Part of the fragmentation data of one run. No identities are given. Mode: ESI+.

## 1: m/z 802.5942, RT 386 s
```
[117.0870,899]
[175.1306,829]
[186.1229,978]
[215.1440,969]
[233.1742,563]
[244.1655,1000]
[273.1861,817]
[302.2056,626]
[331.2262,437]
[389.2509,463]
[447.2906,653]
[505.3333,496]
[563.3757,460]
[621.4160,592]
[679.4595,620]
[737.5026,491]
[800.5361,939]
[801.0379,803]
```

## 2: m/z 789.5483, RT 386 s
```
[87.0398,176]
[99.0763,286]
[101.0907,187]
[108.0820,622]
[115.0726,277]
[117.0876,752]
[124.0828,188]
[137.1034,425]
[157.1214,411]
[166.1259,352]
[175.1308,970]
[195.1464,188]
[204.1521,449]
[233.1738,1000]
[262.1949,481]
[291.2171,492]
[349.2633,166]
[367.2698,179]
```

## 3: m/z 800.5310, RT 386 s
```
[117.0866,347]
[157.1000,124]
[175.1306,310]
[186.1219,306]
[215.1434,336]
[233.1739,205]
[244.1652,252]
[273.1869,250]
[302.2065,169]
[389.2490,153]
[447.2905,236]
[505.3360,205]
[563.3778,196]
[679.4527,134]
[795.5466,123]
[797.5151,1000]
[798.5162,548]
[800.5383,359]
```

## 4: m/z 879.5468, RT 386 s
```
[217.1033,1000]
[218.1057,71]
[283.2603,37]
[819.5699,31]
[822.5652,34]
[863.5848,42]
[877.6329,31]
```

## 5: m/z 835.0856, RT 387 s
```
[87.0388,207]
[101.0925,193]
[115.0744,213]
[117.0876,301]
[173.0760,1000]
[175.1301,539]
[186.1215,455]
[244.1640,360]
[273.1860,426]
[302.2065,257]
[331.2258,305]
[360.2557,286]
[389.2672,209]
[505.3366,250]
[563.3737,292]
[621.4119,330]
[679.4559,358]
[795.5472,253]
```

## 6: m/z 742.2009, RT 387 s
```
[99.0767,329]
[108.0801,215]
[117.0859,456]
[166.1238,417]
[175.1298,550]
[195.1496,221]
[233.1751,354]
[281.0484,221]
[292.2218,249]
[299.0598,1000]
[302.7104,204]
[409.7668,204]
[415.0325,202]
[429.0912,213]
[467.3029,276]
[503.0992,453]
[739.6083,262]
[740.6153,249]
```

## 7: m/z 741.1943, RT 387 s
```
[117.0862,688]
[157.1195,373]
[175.1312,867]
[186.1223,428]
[239.0928,367]
[281.0473,289]
[286.8582,308]
[299.0572,695]
[363.9086,364]
[380.2524,422]
[409.2700,419]
[429.0873,386]
[438.2940,854]
[467.3078,1000]
[496.3315,604]
[554.8701,344]
[583.3825,364]
[739.5873,455]
```

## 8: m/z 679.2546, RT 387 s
```
[233.1702,41]
[337.1057,365]
[338.1078,94]
[365.1346,1000]
[366.1404,228]
[378.3309,44]
[409.7677,54]
[438.7853,91]
[467.3142,92]
[496.3265,40]
[525.3504,43]
[607.3895,48]
[661.4586,48]
[663.4503,54]
[664.4621,81]
[677.4479,43]
[677.4894,74]
[677.5522,44]
```

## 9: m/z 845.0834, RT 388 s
```
[117.0865,56]
[175.1300,53]
[185.1176,36]
[367.1053,37]
[401.2871,34]
[411.1379,34]
[445.3181,52]
[447.2846,40]
[489.3395,50]
[737.4929,34]
[815.5588,57]
[841.5390,1000]
[841.6756,64]
[842.2533,47]
[842.5425,429]
[842.9612,40]
[843.5477,221]
[845.0835,436]
```

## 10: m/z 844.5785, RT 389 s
```
[166.1257,58]
[175.1265,35]
[244.1609,31]
[505.3392,39]
[840.6072,31]
[841.5423,1000]
[841.6726,60]
[841.9158,42]
[842.1028,70]
[842.5430,368]
[844.5821,610]
```

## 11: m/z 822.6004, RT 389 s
```
[99.0757,308]
[108.0818,178]
[115.0704,329]
[117.0874,967]
[137.1028,478]
[157.1200,286]
[166.1273,241]
[175.1308,917]
[204.1513,267]
[224.1680,184]
[233.1770,1000]
[262.1945,877]
[291.2137,382]
[349.2554,155]
[483.3528,216]
[819.5021,272]
[819.5569,396]
[820.5766,506]
```

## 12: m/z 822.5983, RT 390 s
```
[99.0754,262]
[101.0942,157]
[108.0816,366]
[115.0726,370]
[117.0876,736]
[137.1030,300]
[157.1213,243]
[175.1311,1000]
[204.1527,413]
[233.1748,919]
[262.1944,303]
[291.2181,255]
[320.2401,208]
[425.3109,174]
[819.5026,172]
[819.5587,291]
[820.5194,158]
[820.5585,248]
```

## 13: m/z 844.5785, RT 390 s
```
[99.0760,30]
[117.0878,27]
[157.1010,29]
[175.1334,52]
[186.1206,47]
[214.1351,27]
[215.1446,37]
[383.2732,25]
[563.3743,46]
[621.4188,33]
[679.4633,33]
[841.0986,32]
[841.5421,655]
[841.9202,39]
[842.0965,49]
[842.5475,311]
[842.6729,26]
[844.5815,1000]
```

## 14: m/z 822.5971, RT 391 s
```
[87.0389,252]
[101.0922,347]
[108.0807,550]
[115.0719,344]
[117.0861,844]
[137.1045,282]
[157.1186,328]
[166.1256,489]
[173.1159,190]
[175.1301,999]
[195.1486,242]
[204.1522,490]
[233.1742,1000]
[262.1975,312]
[291.2159,427]
[407.3031,189]
[425.3097,166]
[819.5598,240]
```

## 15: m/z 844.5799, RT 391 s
```
[115.0704,13]
[117.0867,19]
[175.1309,22]
[273.1902,22]
[389.2635,25]
[489.3406,15]
[621.4212,16]
[679.4760,12]
[737.5079,14]
[795.5399,12]
[841.1006,18]
[841.5393,312]
[841.6687,19]
[842.1028,63]
[842.4738,11]
[842.5425,146]
[842.5985,85]
[844.5791,1000]
```

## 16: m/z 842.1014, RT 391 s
```
[101.0892,249]
[117.0866,1000]
[157.0989,252]
[175.1352,283]
[233.1740,757]
[244.1688,280]
[291.2202,225]
[323.0869,237]
[360.2496,216]
[389.2556,216]
[445.3130,252]
[447.3008,283]
[489.3413,401]
[679.4676,681]
[795.5424,340]
[839.5762,298]
[840.5490,243]
[842.1032,836]
```

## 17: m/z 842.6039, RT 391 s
```
[87.0400,277]
[99.0751,235]
[117.0857,275]
[157.1010,235]
[175.1340,187]
[177.1222,242]
[185.1156,190]
[215.1447,213]
[244.1678,283]
[273.1912,219]
[490.3434,183]
[499.3479,210]
[505.3332,363]
[563.3862,204]
[737.5059,240]
[795.5481,200]
[839.5641,240]
[842.6044,1000]
```

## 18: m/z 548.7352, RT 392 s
```
[87.0403,221]
[99.0762,399]
[108.0827,1000]
[115.0708,303]
[117.0890,750]
[137.1036,198]
[144.1339,93]
[166.1247,141]
[175.1319,478]
[204.1524,100]
[233.1714,207]
[251.1865,105]
[262.1993,96]
[337.1207,84]
[367.2753,146]
[405.2797,93]
[494.0035,100]
[545.4172,100]
```

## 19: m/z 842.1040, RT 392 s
```
[101.0909,220]
[117.0870,406]
[175.1303,213]
[186.1204,298]
[215.1453,272]
[233.1743,511]
[244.1660,203]
[291.2184,196]
[302.2090,301]
[389.2522,286]
[489.3357,184]
[505.3385,267]
[563.3761,232]
[621.4130,207]
[679.4667,243]
[737.5079,293]
[839.6160,202]
[842.1050,1000]
```

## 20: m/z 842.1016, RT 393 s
```
[99.0754,110]
[115.0716,100]
[117.0871,342]
[157.1209,152]
[175.1297,178]
[186.1215,101]
[215.1431,156]
[244.1664,130]
[273.1896,131]
[291.2195,132]
[389.2469,119]
[447.2932,169]
[563.3823,215]
[621.4193,263]
[737.4980,153]
[833.5855,119]
[839.5653,109]
[842.0997,1000]
```

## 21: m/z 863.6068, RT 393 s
```
[99.0767,250]
[117.0860,356]
[157.1192,313]
[175.1301,475]
[186.1214,1000]
[215.1458,350]
[244.1659,303]
[273.1896,505]
[302.2076,721]
[302.7086,285]
[331.2271,291]
[360.2500,346]
[447.2977,493]
[505.3354,423]
[621.4136,318]
[679.4662,356]
[737.5113,272]
[834.0843,264]
```

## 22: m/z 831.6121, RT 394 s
```
[117.0873,729]
[175.1312,598]
[186.1234,1000]
[215.1439,881]
[244.1649,902]
[273.1869,918]
[302.2078,719]
[331.2280,529]
[389.2555,575]
[447.2965,619]
[505.3386,588]
[563.3754,750]
[621.4183,651]
[679.4606,614]
[737.5035,589]
[795.5441,466]
[829.5587,720]
[830.0573,689]
```

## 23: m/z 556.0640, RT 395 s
```
[87.0404,300]
[99.0771,196]
[108.0816,1000]
[117.0890,395]
[137.1026,442]
[157.1196,153]
[166.1271,178]
[175.1320,506]
[186.1264,251]
[195.1452,161]
[195.8063,142]
[196.1402,148]
[215.1490,281]
[233.1764,191]
[389.2535,197]
[411.3614,325]
[447.2950,233]
[536.4963,145]
```

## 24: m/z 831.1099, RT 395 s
```
[117.0873,623]
[157.1013,361]
[175.1314,467]
[186.1230,1000]
[215.1437,809]
[233.1743,454]
[244.1655,845]
[273.1868,913]
[302.2071,520]
[331.2256,395]
[389.2519,492]
[447.2934,660]
[505.3358,604]
[563.3775,505]
[621.4234,536]
[679.4586,388]
[737.5003,385]
[829.5585,738]
```

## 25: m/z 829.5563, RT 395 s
```
[117.0872,592]
[157.1029,558]
[157.1195,426]
[175.1304,548]
[186.1220,1000]
[215.1444,790]
[233.1759,464]
[244.1651,700]
[273.1864,651]
[302.2089,582]
[447.2926,496]
[505.3331,607]
[563.3715,503]
[621.4203,501]
[679.4603,538]
[737.4976,436]
[795.5447,413]
[829.5568,536]
```

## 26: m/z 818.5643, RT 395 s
```
[87.0391,209]
[99.0773,319]
[101.0926,216]
[108.0818,650]
[115.0723,312]
[117.0871,759]
[137.1041,313]
[157.1207,315]
[166.1258,329]
[175.1312,967]
[200.1212,141]
[204.1531,542]
[233.1736,1000]
[262.1942,450]
[291.2166,366]
[309.2260,127]
[349.2571,189]
[425.3150,132]
```

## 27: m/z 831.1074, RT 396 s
```
[117.0886,664]
[157.1004,374]
[175.1320,557]
[186.1219,758]
[215.1450,1000]
[233.1744,434]
[244.1658,904]
[273.1866,930]
[302.2068,694]
[389.2540,680]
[447.2912,839]
[505.3322,609]
[563.3784,634]
[621.4189,746]
[679.4603,512]
[737.5010,724]
[795.5457,399]
[829.5571,691]
```

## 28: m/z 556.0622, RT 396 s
```
[81.0242,365]
[99.0764,310]
[108.0823,650]
[117.0865,854]
[137.1045,645]
[157.0996,525]
[166.1257,305]
[175.1305,1000]
[195.8047,635]
[215.1489,500]
[233.1787,680]
[244.1665,490]
[275.1631,375]
[389.2535,455]
[415.2432,440]
[505.3293,380]
[552.6419,525]
[553.4533,655]
```

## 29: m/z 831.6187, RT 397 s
```
[99.0767,428]
[117.0873,908]
[157.1001,552]
[157.1181,379]
[175.1310,590]
[186.1227,885]
[215.1433,950]
[244.1647,1000]
[273.1866,821]
[302.2068,671]
[447.2919,679]
[505.3344,574]
[563.3760,553]
[621.4157,479]
[679.4587,542]
[737.5009,476]
[829.5580,552]
[830.0596,391]
```

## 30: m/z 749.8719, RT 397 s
```
[108.0809,766]
[117.0868,1000]
[137.1008,469]
[157.1235,383]
[166.1275,586]
[175.1335,430]
[195.1451,438]
[195.7991,508]
[233.1715,836]
[234.8302,594]
[273.1803,625]
[283.2613,438]
[367.1133,617]
[429.2789,602]
[731.5057,867]
[745.8486,953]
[746.1797,586]
[747.3915,695]
```

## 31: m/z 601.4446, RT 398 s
```
[99.1139,102]
[115.0728,123]
[185.1173,74]
[194.9894,139]
[234.1721,95]
[317.1738,407]
[318.1744,86]
[365.1338,287]
[411.3618,699]
[412.3607,273]
[415.2452,118]
[450.3264,72]
[459.2704,234]
[581.4993,76]
[598.4919,109]
[599.4321,1000]
[599.4930,74]
[601.4374,671]
```

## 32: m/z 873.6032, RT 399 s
```
[117.0894,115]
[186.1167,58]
[243.1578,96]
[249.1686,51]
[278.8216,52]
[299.0592,67]
[407.2928,55]
[774.4543,54]
[787.9927,55]
[822.2463,52]
[845.0858,52]
[869.6738,55]
[870.6199,51]
[871.1259,115]
[871.6305,189]
[871.7691,99]
[872.0952,115]
[873.5980,1000]
```

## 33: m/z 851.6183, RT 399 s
```
[87.0387,301]
[101.0921,287]
[108.0832,395]
[115.0707,281]
[117.0879,574]
[137.0927,243]
[157.1222,240]
[166.1246,530]
[175.1314,604]
[204.1541,426]
[233.1748,1000]
[234.1774,355]
[262.1970,541]
[291.2232,375]
[309.2229,307]
[349.2528,324]
[367.2702,260]
[425.3112,274]
```

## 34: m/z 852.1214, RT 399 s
```
[99.0760,223]
[108.0818,496]
[115.0731,334]
[117.0865,655]
[137.1026,323]
[157.1182,326]
[159.1360,345]
[166.1267,365]
[175.1320,485]
[233.1750,1000]
[262.1964,535]
[283.2090,156]
[283.2652,209]
[291.2174,440]
[320.2330,187]
[349.2714,153]
[554.3733,178]
[850.5691,217]
```

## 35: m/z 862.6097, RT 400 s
```
[115.0716,513]
[117.0886,712]
[157.1204,487]
[175.1313,754]
[186.1206,788]
[215.1449,1000]
[233.1738,715]
[235.1604,476]
[243.1557,710]
[244.1648,987]
[272.1789,478]
[273.1867,686]
[302.2053,746]
[302.7101,400]
[331.2211,420]
[445.2737,398]
[679.4662,412]
[858.5789,394]
```

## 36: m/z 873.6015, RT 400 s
```
[117.0860,28]
[175.1333,29]
[273.1868,23]
[331.2263,24]
[447.2939,33]
[534.4116,23]
[563.3818,19]
[679.4670,27]
[737.4825,20]
[822.8965,19]
[862.6074,32]
[870.1141,27]
[870.5980,31]
[870.6664,20]
[871.1102,65]
[871.6217,96]
[871.9819,18]
[873.6005,1000]
```

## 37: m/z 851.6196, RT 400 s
```
[87.0404,256]
[99.0778,165]
[101.0934,239]
[108.0829,287]
[115.0722,256]
[117.0875,1000]
[137.1037,455]
[157.1168,282]
[166.1246,275]
[175.1313,759]
[195.1434,161]
[204.1553,306]
[233.1744,691]
[234.1821,206]
[262.1974,407]
[291.2141,285]
[349.2576,239]
[425.3138,213]
```

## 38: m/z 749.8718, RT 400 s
```
[99.0760,440]
[108.0815,865]
[115.0712,689]
[117.0868,1000]
[137.1013,647]
[157.1178,580]
[175.1310,819]
[186.1205,694]
[195.1409,430]
[215.1459,606]
[233.1712,404]
[244.1657,389]
[273.1865,513]
[291.2176,663]
[389.2543,446]
[621.4125,487]
[731.5086,580]
[747.5294,415]
```

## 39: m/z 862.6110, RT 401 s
```
[99.0763,524]
[115.0719,539]
[117.0882,600]
[157.1189,431]
[175.1308,910]
[186.1219,522]
[206.1389,461]
[215.1459,488]
[244.1661,1000]
[272.1787,450]
[273.1882,837]
[302.2078,854]
[331.2283,485]
[447.2953,461]
[505.3375,498]
[621.4094,464]
[737.5005,497]
[859.0778,651]
```

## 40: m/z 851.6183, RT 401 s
```
[99.0760,376]
[101.0921,297]
[108.0816,279]
[115.0715,483]
[117.0874,960]
[137.1030,159]
[157.1186,186]
[159.1349,144]
[166.1261,440]
[175.1317,1000]
[176.1352,144]
[204.1534,420]
[233.1747,895]
[234.1771,144]
[262.1949,458]
[291.2169,594]
[320.2389,161]
[349.2567,152]
```

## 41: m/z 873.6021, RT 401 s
```
[87.0395,18]
[115.0725,17]
[117.0884,25]
[157.1013,16]
[157.1180,17]
[215.1594,16]
[447.2935,27]
[505.3626,17]
[563.3700,27]
[621.4130,28]
[679.4615,18]
[737.5065,24]
[869.6685,16]
[870.1038,22]
[870.6155,38]
[871.1301,65]
[871.6215,78]
[873.6009,1000]
```

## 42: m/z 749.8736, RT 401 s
```
[87.0367,434]
[108.0790,407]
[117.0862,1000]
[137.1039,606]
[157.1194,394]
[166.1232,606]
[175.1297,756]
[186.1250,633]
[195.1586,348]
[195.7982,416]
[215.1446,271]
[233.1718,403]
[273.1805,362]
[293.1988,371]
[389.2470,303]
[505.3357,448]
[563.3863,267]
[731.5021,525]
```

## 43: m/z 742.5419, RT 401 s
```
[87.0367,159]
[99.0752,176]
[103.0727,155]
[108.0846,181]
[115.0726,526]
[117.0878,1000]
[137.1051,186]
[166.1244,370]
[175.1318,466]
[195.1497,268]
[233.1734,597]
[234.1747,152]
[273.2099,150]
[291.2186,157]
[367.2611,186]
[465.3463,150]
[739.6078,227]
[740.5787,249]
```

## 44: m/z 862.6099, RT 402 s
```
[99.0752,619]
[101.0923,523]
[117.0877,780]
[175.1320,706]
[186.1226,761]
[215.1436,604]
[233.1740,606]
[244.1655,1000]
[273.1862,967]
[302.2074,651]
[360.2512,414]
[505.3348,517]
[621.4163,539]
[679.4585,433]
[737.5042,475]
[858.5782,451]
[859.0831,540]
[859.5842,429]
```

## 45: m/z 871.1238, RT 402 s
```
[81.0268,142]
[99.0762,171]
[157.1185,152]
[175.1291,292]
[215.1424,210]
[244.1660,198]
[273.1889,165]
[302.2107,227]
[505.3363,144]
[563.3728,267]
[564.3870,144]
[621.4206,181]
[679.4640,248]
[737.5033,150]
[795.5524,152]
[853.5898,188]
[869.5852,165]
[871.1201,1000]
```

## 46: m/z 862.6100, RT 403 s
```
[99.0763,417]
[101.0924,388]
[117.0873,679]
[157.1190,401]
[175.1308,729]
[186.1226,887]
[215.1438,658]
[233.1732,504]
[244.1653,945]
[273.1867,1000]
[302.2058,759]
[331.2279,495]
[389.2556,443]
[621.4188,448]
[679.4600,446]
[795.5423,390]
[858.5760,493]
[859.0785,659]
```

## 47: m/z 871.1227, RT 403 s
```
[115.0717,118]
[117.0889,148]
[175.1316,121]
[186.1211,227]
[215.1444,102]
[227.1991,121]
[273.1911,79]
[302.2061,174]
[360.2456,76]
[389.2453,76]
[447.2899,85]
[505.3388,81]
[563.3751,162]
[621.4167,132]
[622.4189,79]
[679.4586,132]
[737.5020,137]
[871.1229,1000]
```

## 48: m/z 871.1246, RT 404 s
```
[99.0754,100]
[101.0915,57]
[117.0877,155]
[157.1183,65]
[175.1319,97]
[186.1221,163]
[215.1442,164]
[233.1741,77]
[244.1646,219]
[273.1866,191]
[302.2064,149]
[331.2277,60]
[360.2505,63]
[621.4189,58]
[737.5013,73]
[862.6067,68]
[863.1089,60]
[871.1226,1000]
```

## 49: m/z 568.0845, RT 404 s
```
[79.0596,84]
[87.0380,226]
[99.0749,162]
[108.0820,1000]
[115.0706,238]
[117.0877,658]
[118.0923,93]
[137.1045,410]
[157.1199,147]
[166.1260,235]
[175.1319,789]
[176.1342,180]
[195.1498,100]
[233.1747,359]
[310.3122,89]
[349.2639,82]
[367.2662,74]
[411.3613,391]
```

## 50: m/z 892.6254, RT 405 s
```
[117.0899,388]
[157.1194,321]
[175.1311,679]
[215.1428,432]
[233.1768,376]
[244.1642,418]
[273.1875,474]
[302.2085,311]
[360.2531,293]
[389.2578,402]
[447.2967,518]
[563.3820,371]
[679.4578,516]
[680.4655,323]
[737.5057,345]
[863.1063,327]
[889.6555,1000]
[890.6542,502]
```

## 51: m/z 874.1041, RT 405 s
```
[99.0754,9]
[175.1314,13]
[186.1246,11]
[244.1645,15]
[273.1860,12]
[447.3084,11]
[505.3497,8]
[563.3810,9]
[621.4138,14]
[679.4603,18]
[737.4968,9]
[853.5897,11]
[862.6094,9]
[871.1201,74]
[871.6246,76]
[872.1246,39]
[872.5980,70]
[874.1033,1000]
```

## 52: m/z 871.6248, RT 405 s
```
[99.0765,172]
[157.1027,174]
[175.1296,221]
[186.1235,176]
[244.1688,256]
[302.2135,178]
[389.2585,294]
[447.2964,260]
[505.3335,290]
[563.3763,264]
[621.4165,376]
[622.4227,146]
[679.4586,294]
[737.5138,183]
[795.5423,201]
[796.5422,156]
[853.5852,152]
[871.6270,1000]
```

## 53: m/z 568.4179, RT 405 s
```
[99.0773,103]
[101.0920,99]
[108.0812,540]
[115.0734,244]
[117.0872,1000]
[118.0944,132]
[137.1052,556]
[157.1179,275]
[166.1261,413]
[175.1301,705]
[176.1356,113]
[204.1554,141]
[233.1718,246]
[291.2115,101]
[411.3618,901]
[412.3690,266]
[425.3047,122]
[565.4858,100]
```

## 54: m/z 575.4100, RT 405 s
```
[81.0255,332]
[108.0825,1000]
[117.0865,725]
[137.1056,954]
[157.1157,332]
[175.1294,799]
[195.8010,551]
[215.1508,502]
[233.1746,431]
[235.1593,410]
[261.1154,364]
[389.2522,346]
[411.3624,972]
[412.3651,869]
[413.3730,353]
[447.2896,523]
[573.4553,396]
[575.4085,752]
```

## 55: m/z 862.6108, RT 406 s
```
[101.0914,395]
[117.0874,676]
[175.1310,615]
[186.1220,857]
[215.1440,880]
[233.1748,554]
[244.1660,1000]
[273.1862,942]
[302.2084,779]
[302.7092,322]
[331.2275,425]
[360.2502,402]
[447.2951,467]
[505.3329,390]
[563.3750,339]
[679.4586,375]
[737.5026,415]
[795.5415,343]
```

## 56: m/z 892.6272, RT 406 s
```
[101.0926,425]
[117.0859,808]
[157.1194,450]
[175.1303,872]
[186.1236,1000]
[215.1455,805]
[233.1744,607]
[244.1640,927]
[273.1905,741]
[302.2032,671]
[331.7299,460]
[389.2649,665]
[447.2914,840]
[563.3734,610]
[621.4162,738]
[737.4930,780]
[889.6592,1000]
[890.6581,534]
```

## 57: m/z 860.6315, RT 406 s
```
[99.0763,472]
[117.0862,653]
[175.1313,792]
[186.1224,884]
[215.1447,1000]
[233.1728,656]
[244.1659,866]
[273.1854,926]
[302.2084,718]
[331.2253,503]
[389.2517,556]
[447.2931,623]
[505.3358,476]
[563.3806,594]
[621.4186,567]
[679.4604,656]
[737.5021,484]
[795.5406,413]
```

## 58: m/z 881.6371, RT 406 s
```
[99.0745,314]
[115.0712,410]
[117.0886,626]
[157.1204,482]
[159.1373,287]
[166.1265,374]
[175.1314,1000]
[204.1527,260]
[217.1032,291]
[233.1709,833]
[261.1362,263]
[262.2009,521]
[290.1540,240]
[291.2179,743]
[320.7344,240]
[349.2605,371]
[465.3415,260]
[879.5760,284]
```

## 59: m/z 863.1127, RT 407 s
```
[99.0767,356]
[101.0921,434]
[117.0873,590]
[175.1308,539]
[186.1222,883]
[215.1445,980]
[233.1731,485]
[244.1645,786]
[273.1870,1000]
[302.2084,818]
[331.2279,518]
[389.2549,421]
[447.2949,427]
[505.3336,522]
[621.4213,385]
[679.4570,412]
[737.5023,440]
[795.5435,362]
```

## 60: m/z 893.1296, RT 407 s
```
[99.0785,483]
[117.0886,646]
[175.1313,942]
[186.1199,496]
[215.1452,1000]
[233.1704,415]
[244.1664,897]
[302.2063,693]
[331.2296,462]
[389.2643,409]
[447.2978,800]
[505.3361,462]
[563.3752,409]
[621.4178,551]
[679.4706,527]
[737.5035,417]
[853.5894,643]
[889.6488,509]
```

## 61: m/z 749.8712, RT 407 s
```
[81.0251,293]
[87.0380,279]
[99.0755,328]
[108.0832,428]
[115.0736,423]
[117.0879,1000]
[137.1049,488]
[166.1258,719]
[175.1303,674]
[177.1196,267]
[186.1231,242]
[195.8048,521]
[215.1447,240]
[233.1735,674]
[244.1653,237]
[273.1875,244]
[447.2922,323]
[731.5076,249]
```

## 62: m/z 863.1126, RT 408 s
```
[101.0917,382]
[117.0878,669]
[157.1179,400]
[175.1301,722]
[186.1218,988]
[215.1448,946]
[244.1657,1000]
[273.1872,979]
[302.2079,682]
[331.2282,528]
[389.2558,437]
[447.2983,497]
[505.3375,368]
[563.3755,472]
[621.4193,470]
[679.4620,585]
[737.5031,427]
[795.5416,357]
```

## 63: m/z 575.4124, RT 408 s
```
[101.0933,298]
[108.0809,537]
[115.0714,233]
[117.0871,790]
[137.1046,913]
[157.1020,317]
[166.1265,249]
[175.1318,563]
[195.1472,265]
[215.1431,217]
[233.1749,317]
[273.1920,262]
[331.2069,236]
[337.1050,583]
[389.2570,207]
[447.3024,233]
[573.4418,281]
[575.4164,1000]
```

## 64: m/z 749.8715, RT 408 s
```
[99.0751,528]
[101.0910,256]
[108.0813,722]
[115.0698,282]
[117.0879,1000]
[137.1052,500]
[157.1199,408]
[166.1250,489]
[175.1305,451]
[186.1210,310]
[195.1497,350]
[215.1474,299]
[227.2003,321]
[233.1740,744]
[244.1660,254]
[273.1896,342]
[505.3345,374]
[621.4180,278]
```

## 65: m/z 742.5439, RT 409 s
```
[87.0394,264]
[99.0765,237]
[108.0813,649]
[115.0702,232]
[117.0879,971]
[137.1018,279]
[157.1173,194]
[166.1281,271]
[175.1316,1000]
[176.1331,178]
[233.1729,527]
[262.1944,175]
[291.2182,264]
[349.2612,122]
[425.3217,120]
[599.4358,107]
[739.5958,373]
[740.6096,322]
```

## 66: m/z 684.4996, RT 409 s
```
[87.0392,320]
[108.0832,344]
[117.0861,1000]
[137.1043,303]
[175.1300,549]
[195.1469,300]
[204.1571,229]
[233.1722,411]
[291.2147,391]
[307.2634,384]
[337.1092,236]
[365.1344,293]
[366.1432,481]
[367.1398,283]
[407.2975,290]
[680.5556,256]
[681.5452,434]
[682.5832,209]
```

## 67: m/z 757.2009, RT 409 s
```
[117.0859,211]
[137.1004,171]
[175.1284,260]
[233.1754,149]
[235.1557,178]
[331.2269,141]
[409.2661,270]
[438.2835,333]
[438.7897,149]
[496.3242,211]
[496.8377,254]
[525.3529,174]
[563.3758,147]
[583.3874,143]
[753.4866,847]
[754.4890,1000]
[755.4982,223]
[755.5607,144]
```

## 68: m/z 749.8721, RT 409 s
```
[81.0255,233]
[87.0382,355]
[99.0762,416]
[101.0898,366]
[108.0818,566]
[115.0714,259]
[117.0876,1000]
[137.1031,414]
[157.1204,301]
[166.1243,400]
[175.1308,870]
[186.1234,233]
[215.1507,340]
[224.1671,257]
[233.1744,453]
[273.1912,465]
[283.2624,274]
[291.2149,247]
```

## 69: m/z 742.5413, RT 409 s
```
[87.0397,201]
[99.0746,210]
[101.0923,171]
[108.0819,374]
[115.0715,348]
[117.0885,1000]
[118.0930,158]
[137.1032,164]
[157.1215,183]
[166.1257,224]
[175.1312,773]
[195.1469,258]
[204.1538,155]
[233.1739,386]
[234.1771,183]
[262.1948,210]
[291.2201,327]
[739.6060,419]
```

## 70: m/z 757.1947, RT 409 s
```
[117.0862,197]
[186.1206,245]
[247.8278,215]
[267.1832,172]
[305.8660,189]
[306.2027,176]
[409.2697,245]
[438.2904,200]
[445.3053,153]
[467.3138,256]
[496.3277,256]
[554.3661,307]
[554.8739,225]
[737.4980,236]
[753.4900,1000]
[754.4897,784]
[754.6299,152]
[755.4929,429]
```

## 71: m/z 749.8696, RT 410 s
```
[87.0394,293]
[99.0759,671]
[101.0906,421]
[108.0820,710]
[115.0726,358]
[117.0882,979]
[137.1034,514]
[166.1265,1000]
[175.1301,916]
[195.1496,469]
[215.1448,750]
[233.1733,749]
[253.8455,356]
[291.2208,459]
[302.2110,298]
[389.2448,333]
[447.2955,468]
[737.5016,298]
```

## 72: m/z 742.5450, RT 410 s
```
[87.0391,166]
[99.0773,359]
[101.0919,131]
[108.0800,297]
[115.0713,236]
[117.0884,1000]
[137.1043,326]
[159.1355,111]
[175.1321,698]
[195.1469,357]
[233.1739,499]
[234.1799,124]
[283.2571,103]
[291.2220,140]
[349.2592,139]
[483.3590,104]
[739.6054,229]
[740.6251,103]
```

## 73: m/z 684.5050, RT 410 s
```
[87.0376,187]
[99.0750,317]
[101.0926,252]
[108.0829,355]
[117.0859,737]
[137.1045,393]
[157.1193,154]
[173.1142,141]
[175.1284,1000]
[204.1527,176]
[233.1732,664]
[291.2123,165]
[338.1069,233]
[339.1093,195]
[541.3896,152]
[680.5530,138]
[681.5637,263]
[682.5327,179]
```

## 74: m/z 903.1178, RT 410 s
```
[87.0331,40]
[113.0523,43]
[186.1246,43]
[337.2527,46]
[403.8031,51]
[505.3379,74]
[506.3427,55]
[534.2373,42]
[561.3793,57]
[738.5166,91]
[797.5429,43]
[899.1475,75]
[899.5875,109]
[899.6766,64]
[900.1322,95]
[900.6353,139]
[901.1101,51]
[903.1245,1000]
```

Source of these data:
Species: Homo sapiens
Acquired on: maXis
Clinical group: healthy
Material: skin
Study: DrugMetabolism
